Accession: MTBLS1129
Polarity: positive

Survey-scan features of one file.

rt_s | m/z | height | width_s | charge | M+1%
422 | 760.925 | 6.2e3 | 2 | 2 | 77
422 | 252.649 | 6.0e3 | 3 | - | -
422 | 271.980 | 5.5e3 | 4 | - | -
422 | 443.251 | 5.4e3 | 20 | - | -
422 | 279.612 | 5.0e3 | 3 | - | -
422 | 459.217 | 4.5e3 | 4 | - | -
422 | 940.531 | 4.1e3 | 2 | - | -
422 | 310.310 | 3.0e4 | 3 | 1 | 21
422 | 963.638 | 2.2e4 | 2 | 1 | 46
422 | 464.536 | 1.3e4 | 2 | - | -
422 | 290.140 | 9.5e3 | 4 | - | -
422 | 262.637 | 3.8e3 | 2 | - | -
422 | 556.443 | 8.7e3 | 3 | 1 | 24
422 | 533.305 | 8.1e3 | 2 | 2 | 47
422 | 781.949 | 6.6e3 | 3 | 1 | 39
422 | 502.783 | 3.9e3 | 3 | 2 | 83
423 | 370.369 | 2.7e4 | 3 | 1 | 22
423 | 514.332 | 2.4e4 | 3 | 2 | 63
423 | 531.308 | 1.3e4 | 3 | 2 | 54
423 | 541.295 | 1.2e4 | 3 | 2 | 50
423 | 491.795 | 6.1e3 | 3 | 2 | 50
423 | 500.800 | 5.9e3 | 4 | - | -
423 | 282.673 | 3.0e4 | 4 | 2 | 27
423 | 370.365 | 2.5e4 | 4 | 1 | 23
423 | 184.072 | 1.6e4 | 3 | - | -
423 | 528.918 | 1.0e4 | 2 | - | -
423 | 291.646 | 7.6e3 | 3 | - | -
423 | 839.521 | 7.2e3 | 3 | 2 | 104
423 | 794.990 | 7.1e3 | 3 | 2 | 85
423 | 491.791 | 5.6e3 | 2 | 2 | 55
423 | 274.171 | 4.8e3 | 3 | - | -
423 | 314.028 | 4.0e3 | 4 | - | -
423 | 619.293 | 3.5e3 | 4 | - | -
423 | 805.024 | 2.4e4 | 2 | 2 | 80
423 | 294.188 | 1.7e4 | 4 | 2 | 41
423 | 530.376 | 1.6e4 | 4 | - | -
423 | 554.336 | 1.6e4 | 3 | 2 | 64
423 | 808.028 | 1.4e4 | 2 | 2 | 96
423 | 291.169 | 1.4e4 | 4 | - | -
423 | 273.674 | 1.1e4 | 3 | - | -
423 | 375.215 | 8.3e3 | 3 | 3 | 54
423 | 797.036 | 6.2e3 | 2 | 2 | 87
423 | 177.956 | 5.9e3 | 6 | - | -
423 | 831.028 | 4.5e3 | 2 | 2 | 104
423 | 289.647 | 4.4e3 | 3 | - | -
423 | 510.771 | 4.1e3 | 3 | 2 | 54
423 | 295.185 | 3.9e3 | 3 | - | -
423 | 580.288 | 3.7e3 | 4 | - | -
423 | 806.542 | 3.6e3 | 2 | - | -
424 | 535.357 | 2.1e4 | 3 | 2 | 87
424 | 552.330 | 2.0e4 | 3 | 2 | 51
424 | 592.346 | 1.3e4 | 4 | 1 | 37
424 | 311.164 | 1.1e4 | 3 | 2 | 38
424 | 626.306 | 1.1e4 | 4 | 1 | 26
424 | 303.192 | 1.1e4 | 4 | 2 | 41
424 | 546.899 | 7.2e3 | 3 | - | -
424 | 585.828 | 6.1e3 | 3 | 2 | 45
424 | 272.659 | 4.6e3 | 3 | - | -
424 | 847.517 | 4.6e3 | 3 | 2 | 94
424 | 571.304 | 4.5e3 | 3 | 2 | 63
424 | 593.813 | 4.1e3 | 3 | - | -
424 | 299.653 | 3.8e3 | 4 | 2 | 34
424 | 331.624 | 3.5e3 | 4 | - | -
424 | 646.278 | 2.0e4 | 4 | 1 | 47
424 | 625.312 | 1.9e4 | 4 | - | -
424 | 512.416 | 1.3e4 | 3 | 1 | 28
424 | 614.336 | 1.1e4 | 4 | 1 | 28
424 | 626.299 | 1.1e4 | 4 | - | -
424 | 388.202 | 5.1e3 | 5 | 2 | 38
424 | 517.368 | 5.1e3 | 4 | - | -
424 | 316.153 | 4.2e3 | 4 | 2 | 58
424 | 323.638 | 2.1e4 | 4 | 1 | 18
424 | 442.389 | 1.1e4 | 3 | 1 | 24
424 | 600.404 | 6.9e3 | 3 | 1 | 32
424 | 312.161 | 5.2e3 | 3 | 2 | 31
424 | 332.132 | 4.1e3 | 5 | - | -
424 | 604.307 | 4.1e3 | 4 | - | -
425 | 735.416 | 7.4e3 | 3 | - | -
425 | 630.303 | 6.5e3 | 4 | - | -
425 | 396.383 | 1.8e4 | 3 | - | -
425 | 468.388 | 1.3e4 | 3 | 1 | 28
425 | 473.343 | 8.8e3 | 3 | 1 | 19
426 | 501.340 | 1.4e4 | 2 | 1 | 26
426 | 427.309 | 4.0e3 | 3 | - | -
426 | 424.363 | 6.9e3 | 3 | 1 | 23
426 | 407.335 | 6.6e3 | 3 | - | -
426 | 429.318 | 1.5e4 | 3 | 1 | 22
426 | 475.281 | 6.8e3 | 7 | 1 | 25
426 | 428.330 | 4.2e3 | 2 | - | -
427 | 339.289 | 8.4e3 | 8 | 1 | 26
427 | 385.290 | 1.3e4 | 3 | 1 | 21
427 | 363.310 | 7.3e3 | 3 | - | -
427 | 341.266 | 1.2e4 | 3 | 1 | 18
427 | 229.139 | 6.0e3 | 19 | - | -
427 | 184.002 | 5.6e3 | 7 | - | -
428 | 214.918 | 1.2e4 | 8 | - | -
428 | 143.995 | 6.9e3 | 6 | - | -
428 | 297.240 | 6.7e3 | 3 | - | -
428 | 273.646 | 4.4e3 | 3 | - | -
428 | 530.320 | 7.6e3 | 3 | 1 | 23
428 | 467.334 | 4.3e3 | 3 | - | -
428 | 724.533 | 3.6e3 | 4 | 1 | 66
428 | 344.261 | 3.5e3 | 6 | - | -
429 | 255.945 | 4.5e3 | 8 | - | -
429 | 403.283 | 3.5e3 | 3 | - | -
429 | 572.367 | 3.0e4 | 3 | 1 | 24
429 | 294.671 | 2.3e4 | 3 | 2 | 32
429 | 634.338 | 5.0e3 | 3 | 1 | 35
429 | 550.628 | 3.8e3 | 2 | - | -
429 | 422.398 | 4.0e3 | 3 | - | -
430 | 425.214 | 6.8e3 | 5 | - | -
430 | 361.234 | 1.5e4 | 8 | - | -
430 | 413.266 | 5.9e3 | 10 | - | -
430 | 261.130 | 5.4e3 | 2 | - | -
431 | 488.357 | 2.2e4 | 7 | - | -
431 | 472.362 | 4.0e3 | 8 | - | -
431 | 501.227 | 4.8e3 | 6 | - | -
432 | 706.523 | 4.6e3 | 3 | 1 | 45
432 | 485.262 | 9.9e3 | 4 | - | -
432 | 471.135 | 4.6e3 | 2 | - | -
432 | 709.489 | 4.3e3 | 25 | 1 | 22
432 | 325.201 | 2.1e4 | 3 | 1 | 31
432 | 409.165 | 7.6e3 | 3 | - | -
432 | 357.145 | 7.0e3 | 3 | 1 | 23
432 | 356.147 | 3.8e3 | 2 | - | -
433 | 347.195 | 1.4e4 | 2 | 1 | 19
433 | 267.210 | 1.0e4 | 3 | 1 | 18
433 | 527.317 | 6.9e3 | 11 | - | -
433 | 806.497 | 5.8e3 | 2 | 1 | 48
433 | 431.712 | 3.5e3 | 3 | - | -
433 | 808.579 | 2.4e4 | 3 | 1 | 44
433 | 422.728 | 7.4e3 | 3 | 1 | 29
433 | 300.289 | 7.3e3 | 3 | 1 | 19
433 | 463.259 | 6.6e3 | 4 | 1 | 33
433 | 282.635 | 5.4e3 | 3 | - | -
433 | 768.580 | 3.8e3 | 3 | 1 | 37
433 | 414.740 | 3.7e3 | 3 | 1 | 41
433 | 810.595 | 2.0e4 | 3 | 1 | 38
433 | 546.351 | 1.7e4 | 3 | 1 | 24
433 | 484.250 | 1.5e4 | 4 | - | -
433 | 725.552 | 1.2e4 | 3 | 1 | 38
433 | 751.392 | 1.1e4 | 3 | 1 | 44
433 | 727.567 | 9.2e3 | 4 | 1 | 39
433 | 867.540 | 8.1e3 | 3 | 1 | 59
433 | 567.270 | 7.8e3 | 4 | 1 | 33
433 | 758.490 | 6.8e3 | 3 | 1 | 42
433 | 787.602 | 6.6e3 | 21 | - | -
433 | 828.547 | 6.6e3 | 3 | 1 | 40
433 | 282.143 | 6.2e3 | 3 | - | -
433 | 756.552 | 5.8e3 | 4 | 1 | 30
433 | 798.540 | 5.1e3 | 3 | - | -
433 | 423.285 | 4.7e3 | 3 | - | -
433 | 987.568 | 4.5e3 | 3 | 1 | 48
433 | 479.241 | 4.3e3 | 4 | - | -
433 | 564.262 | 3.8e3 | 9 | - | -
433 | 926.554 | 3.5e3 | 3 | 1 | 43
433 | 893.556 | 3.5e3 | 3 | 1 | 47
433 | 496.283 | 3.5e3 | 3 | 2 | 78
433 | 802.533 | 3.5e3 | 2 | - | -
433 | 563.272 | 3.4e3 | 3 | - | -
434 | 522.248 | 2.7e4 | 4 | 1 | 26
434 | 312.325 | 1.9e4 | 3 | 1 | 20
434 | 448.318 | 1.7e4 | 3 | - | -
434 | 488.537 | 1.7e4 | 3 | - | -
434 | 969.593 | 1.6e4 | 3 | 1 | 47
434 | 467.938 | 1.5e4 | 3 | - | -
434 | 253.652 | 1.4e4 | 2 | 2 | 31
434 | 392.291 | 1.2e4 | 3 | 1 | 21
434 | 502.259 | 1.0e4 | 4 | 1 | 20
434 | 261.646 | 1.0e4 | 3 | - | -
434 | 388.392 | 8.9e3 | 3 | 1 | 28
434 | 534.302 | 8.9e3 | 4 | 1 | 37
434 | 931.647 | 8.1e3 | 3 | 1 | 49
434 | 450.329 | 7.4e3 | 3 | 1 | 25
434 | 282.638 | 5.8e3 | 4 | - | -
434 | 244.654 | 5.4e3 | 3 | - | -
434 | 835.662 | 5.4e3 | 3 | 1 | 47
434 | 504.776 | 5.2e3 | 3 | 1 | 34
434 | 953.620 | 4.7e3 | 3 | 1 | 56
434 | 762.601 | 4.2e3 | 5 | - | -
434 | 991.573 | 3.6e3 | 3 | - | -
434 | 728.567 | 3.6e3 | 2 | - | -
434 | 477.316 | 9.9e3 | 3 | 2 | 57
434 | 265.166 | 8.5e3 | 4 | - | -
434 | 513.264 | 4.9e3 | 3 | 2 | 66
434 | 274.168 | 4.8e3 | 4 | - | -
434 | 535.304 | 3.6e3 | 4 | - | -
434 | 473.299 | 4.3e3 | 3 | - | -
434 | 283.137 | 4.0e3 | 4 | - | -
434 | 271.616 | 3.9e3 | 4 | - | -
434 | 752.514 | 3.6e3 | 3 | - | -
435 | 572.262 | 5.0e3 | 4 | - | -
435 | 604.201 | 3.7e3 | 5 | 1 | 42
435 | 733.402 | 1.1e4 | 3 | 1 | 48
435 | 548.296 | 7.4e3 | 14 | - | -
435 | 273.663 | 5.6e3 | 4 | - | -
435 | 274.673 | 1.0e4 | 3 | 2 | 33
435 | 456.622 | 1.0e4 | 2 | - | -
435 | 379.283 | 5.0e3 | 3 | - | -
436 | 478.385 | 1.5e4 | 2 | 1 | 23
436 | 341.305 | 7.1e3 | 13 | 1 | 24
436 | 445.119 | 6.2e3 | 3 | 1 | 41
436 | 401.271 | 3.7e3 | 3 | - | -
436 | 104.106 | 1.9e4 | 4 | - | -
436 | 374.301 | 3.7e3 | 4 | - | -
436 | 485.358 | 8.9e3 | 2 | - | -
436 | 282.277 | 6.4e3 | 3 | - | -
437 | 504.400 | 4.9e3 | 3 | - | -
437 | 383.279 | 3.5e3 | 17 | - | -
437 | 317.179 | 1.3e4 | 2 | 1 | 22
438 | 335.151 | 6.7e3 | 3 | 1 | 21
438 | 142.981 | 8.9e3 | 3 | - | -
438 | 229.139 | 5.8e3 | 3 | - | -
438 | 450.290 | 4.6e3 | 2 | - | -
438 | 751.413 | 9.7e3 | 3 | 1 | 45
439 | 265.650 | 4.0e3 | 3 | - | -
439 | 493.329 | 2.0e4 | 2 | - | -
439 | 514.325 | 9.3e3 | 3 | - | -
439 | 134.116 | 4.7e3 | 29 | - | -
440 | 377.266 | 8.1e3 | 3 | 1 | 21
440 | 340.393 | 7.0e3 | 3 | - | -
440 | 606.549 | 3.5e3 | 3 | - | -
440 | 337.273 | 9.6e3 | 4 | - | -
440 | 263.237 | 8.1e3 | 3 | 1 | 19
440 | 508.434 | 7.9e3 | 2 | 1 | 35
440 | 439.236 | 5.8e3 | 3 | - | -
440 | 536.407 | 4.8e3 | 4 | - | -
440 | 355.282 | 6.0e3 | 9 | 1 | 37
441 | 650.439 | 5.8e3 | 4 | 1 | 35
441 | 100.510 | 5.4e3 | 24 | - | -
441 | 478.331 | 4.2e3 | 3 | - | -
442 | 362.237 | 3.9e3 | 20 | - | -
442 | 472.366 | 4.9e3 | 3 | 1 | 35
442 | 490.424 | 4.4e3 | 4 | - | -
442 | 326.305 | 1.4e4 | 3 | 1 | 21
442 | 344.260 | 4.8e3 | 4 | 1 | 22
442 | 348.284 | 4.6e3 | 2 | - | -
442 | 186.981 | 4.0e3 | 20 | - | -
442 | 478.326 | 3.6e3 | 8 | - | -
443 | 182.961 | 4.8e3 | 54 | - | -
443 | 538.342 | 4.5e3 | 18 | - | -
443 | 311.256 | 3.8e3 | 6 | - | -
443 | 143.959 | 7.3e3 | 22 | - | -
443 | 493.314 | 2.0e4 | 4 | - | -
444 | 140.997 | 1.4e4 | 61 | - | -
444 | 229.139 | 7.5e3 | 11 | - | -
444 | 185.114 | 7.0e3 | 29 | - | -
444 | 337.103 | 4.7e3 | 26 | - | -
444 | 305.248 | 4.5e3 | 3 | 1 | 23
444 | 359.241 | 4.2e3 | 15 | 1 | 23
444 | 217.104 | 8.5e3 | 30 | - | -
444 | 516.385 | 3.6e3 | 20 | - | -
444 | 201.975 | 3.4e3 | 20 | - | -
444 | 361.234 | 1.8e4 | 18 | - | -
444 | 735.416 | 9.7e3 | 2 | 1 | 39
444 | 614.486 | 4.2e3 | 3 | - | -
445 | 184.985 | 1.0e4 | 20 | - | -
445 | 496.339 | 6.4e3 | 4 | 1 | 20
445 | 359.235 | 4.0e3 | 3 | 1 | 24
446 | 514.323 | 7.8e3 | 4 | - | -
446 | 538.385 | 1.3e4 | 3 | 1 | 23
446 | 149.082 | 5.2e3 | 29 | - | -
446 | 570.457 | 4.1e3 | 4 | 1 | 35
446 | 308.188 | 3.6e3 | 3 | - | -
447 | 560.373 | 4.6e3 | 3 | - | -
447 | 606.554 | 3.5e3 | 19 | - | -
447 | 762.601 | 6.3e3 | 2 | - | -
447 | 526.430 | 4.8e3 | 3 | - | -
447 | 563.351 | 3.8e3 | 3 | - | -
448 | 351.217 | 2.4e4 | 3 | 1 | 34
448 | 293.225 | 1.1e4 | 3 | 1 | 24
448 | 518.357 | 9.0e3 | 2 | 1 | 32
448 | 329.577 | 8.2e3 | 2 | - | -
448 | 735.389 | 5.4e3 | 2 | 1 | 44
448 | 452.170 | 4.2e3 | 3 | - | -
448 | 453.160 | 4.2e3 | 4 | - | -
448 | 828.545 | 4.2e3 | 4 | 1 | 47
448 | 389.180 | 3.9e3 | 3 | - | -
448 | 128.061 | 3.8e3 | 2 | - | -
448 | 435.180 | 1.0e4 | 4 | 1 | 28
448 | 383.166 | 7.7e3 | 3 | 1 | 28
448 | 809.589 | 6.2e3 | 3 | - | -
448 | 717.415 | 5.3e3 | 2 | 1 | 48
448 | 752.528 | 5.1e3 | 2 | - | -
448 | 247.167 | 5.0e3 | 6 | - | -
448 | 269.227 | 4.1e3 | 3 | - | -
448 | 604.536 | 3.9e3 | 23 | - | -
448 | 115.053 | 3.5e3 | 3 | - | -
448 | 389.166 | 3.5e3 | 3 | - | -
448 | 261.130 | 6.5e3 | 19 | - | -
448 | 482.410 | 4.0e3 | 4 | - | -
449 | 305.248 | 2.2e4 | 3 | 1 | 17
449 | 133.063 | 4.6e3 | 60 | - | -
449 | 480.345 | 8.7e3 | 4 | - | -
449 | 491.275 | 6.1e3 | 3 | - | -
449 | 562.423 | 4.0e3 | 3 | - | -
449 | 163.098 | 3.6e3 | 29 | - | -
450 | 679.415 | 6.6e3 | 3 | 1 | 37
450 | 443.335 | 4.2e3 | 2 | - | -
450 | 167.987 | 3.7e3 | 75 | - | -
450 | 142.981 | 6.2e3 | 3 | - | -
450 | 428.335 | 6.1e3 | 31 | 1 | 26
450 | 472.363 | 5.3e3 | 19 | - | -
450 | 332.333 | 1.3e4 | 2 | - | -
450 | 241.883 | 7.7e3 | 1 | - | -
450 | 151.034 | 7.7e3 | 1 | - | -
450 | 77.038 | 4.4e3 | 2 | - | -
450 | 340.300 | 3.5e3 | 2 | - | -
451 | 166.104 | 4.0e3 | 18 | - | -
451 | 256.263 | 1.9e4 | 4 | 1 | 17
451 | 451.301 | 6.3e3 | 3 | - | -
452 | 378.297 | 7.4e3 | 8 | - | -
452 | 293.179 | 7.3e3 | 3 | 1 | 21
452 | 352.177 | 2.7e4 | 2 | 1 | 19
452 | 311.150 | 2.2e4 | 3 | 1 | 22
452 | 334.204 | 1.1e4 | 3 | - | -
452 | 255.232 | 1.0e4 | 2 | - | -
452 | 299.193 | 3.5e3 | 2 | - | -
453 | 219.210 | 2.3e4 | 3 | 1 | 16
453 | 238.222 | 1.2e4 | 2 | - | -
453 | 318.226 | 9.2e3 | 2 | 1 | 33
453 | 713.439 | 3.4e3 | 2 | - | -
453 | 735.670 | 1.7e4 | 2 | - | -
453 | 796.546 | 7.8e3 | 2 | - | -
453 | 378.182 | 4.8e3 | 3 | 2 | 46
453 | 360.208 | 4.5e3 | 2 | 2 | 57
454 | 368.198 | 1.8e4 | 3 | 2 | 41
454 | 455.179 | 1.5e4 | 2 | 1 | 21
454 | 714.737 | 1.3e4 | 1 | - | -
454 | 377.185 | 1.1e4 | 3 | 2 | 43
454 | 159.075 | 1.0e4 | 3 | - | -
454 | 804.399 | 7.4e3 | 3 | 1 | 48
454 | 473.416 | 6.0e3 | 2 | - | -
454 | 753.361 | 5.0e3 | 3 | 1 | 50
454 | 325.137 | 4.8e3 | 3 | - | -
454 | 529.254 | 4.6e3 | 1 | - | -
454 | 755.493 | 4.3e3 | 2 | - | -
454 | 721.185 | 1.3e4 | 3 | - | -
454 | 308.129 | 7.8e3 | 3 | - | -
455 | 510.450 | 2.3e4 | 3 | 1 | 30
455 | 757.374 | 7.2e3 | 3 | 1 | 34
455 | 787.409 | 3.6e3 | 3 | - | -
455 | 669.415 | 2.1e4 | 4 | 1 | 35
455 | 259.170 | 1.7e4 | 2 | 1 | 20
455 | 207.136 | 1.7e4 | 3 | - | -
455 | 717.680 | 1.5e4 | 2 | - | -
455 | 705.587 | 1.4e4 | 26 | 1 | 39
455 | 563.264 | 1.2e4 | 4 | 1 | 39
455 | 807.570 | 6.4e3 | 8 | - | -
455 | 177.163 | 6.0e3 | 3 | - | -
455 | 499.338 | 5.5e3 | 3 | - | -
455 | 739.397 | 5.5e3 | 2 | - | -
455 | 601.518 | 5.2e3 | 15 | 1 | 34
455 | 189.124 | 4.8e3 | 2 | - | -
455 | 421.268 | 4.6e3 | 14 | - | -
455 | 163.148 | 4.4e3 | 2 | - | -
455 | 625.517 | 4.4e3 | 17 | 1 | 41
455 | 137.132 | 4.2e3 | 3 | - | -
455 | 506.491 | 4.2e3 | 25 | 1 | 40
455 | 425.210 | 4.0e3 | 4 | - | -
455 | 471.332 | 4.0e3 | 23 | - | -
455 | 119.085 | 3.9e3 | 1 | - | -
455 | 588.441 | 3.9e3 | 3 | - | -
455 | 443.119 | 3.7e3 | 4 | - | -
455 | 653.437 | 3.5e3 | 3 | - | -
455 | 118.064 | 2.7e4 | 16 | - | -
455 | 802.532 | 2.4e4 | 3 | 1 | 37
455 | 828.545 | 2.4e4 | 3 | 1 | 41
455 | 687.388 | 1.7e4 | 3 | 1 | 41
455 | 703.571 | 1.7e4 | 14 | 1 | 43
455 | 605.548 | 1.6e4 | 27 | 1 | 36
455 | 727.567 | 1.6e4 | 3 | 1 | 38
455 | 752.530 | 1.6e4 | 4 | 1 | 32
455 | 725.554 | 1.6e4 | 3 | 1 | 46
455 | 603.533 | 1.5e4 | 40 | 1 | 46
455 | 627.533 | 1.4e4 | 32 | 1 | 41
455 | 675.431 | 1.3e4 | 2 | 1 | 40
455 | 577.517 | 1.1e4 | 29 | 1 | 46
455 | 734.567 | 1.1e4 | 41 | - | -
455 | 217.158 | 9.2e3 | 1 | - | -
455 | 245.224 | 9.0e3 | 3 | - | -
455 | 365.168 | 8.4e3 | 3 | - | -
455 | 813.682 | 8.2e3 | 34 | 1 | 47
455 | 796.588 | 8.2e3 | 3 | - | -
455 | 203.179 | 8.1e3 | 3 | - | -
455 | 835.662 | 8.0e3 | 3 | - | -
455 | 128.061 | 7.9e3 | 3 | - | -
455 | 115.053 | 7.4e3 | 3 | - | -
455 | 223.170 | 7.2e3 | 3 | - | -
455 | 131.085 | 6.8e3 | 3 | - | -
455 | 249.185 | 6.6e3 | 3 | - | -
455 | 135.117 | 6.3e3 | 3 | - | -
455 | 790.549 | 6.2e3 | 11 | - | -
455 | 599.502 | 6.2e3 | 26 | 1 | 45
455 | 209.154 | 6.2e3 | 3 | - | -
455 | 755.370 | 6.2e3 | 3 | 1 | 46
455 | 592.469 | 5.8e3 | 19 | 1 | 37
455 | 766.567 | 5.6e3 | 3 | - | -
455 | 91.054 | 5.2e3 | 3 | - | -
455 | 171.116 | 5.2e3 | 3 | - | -
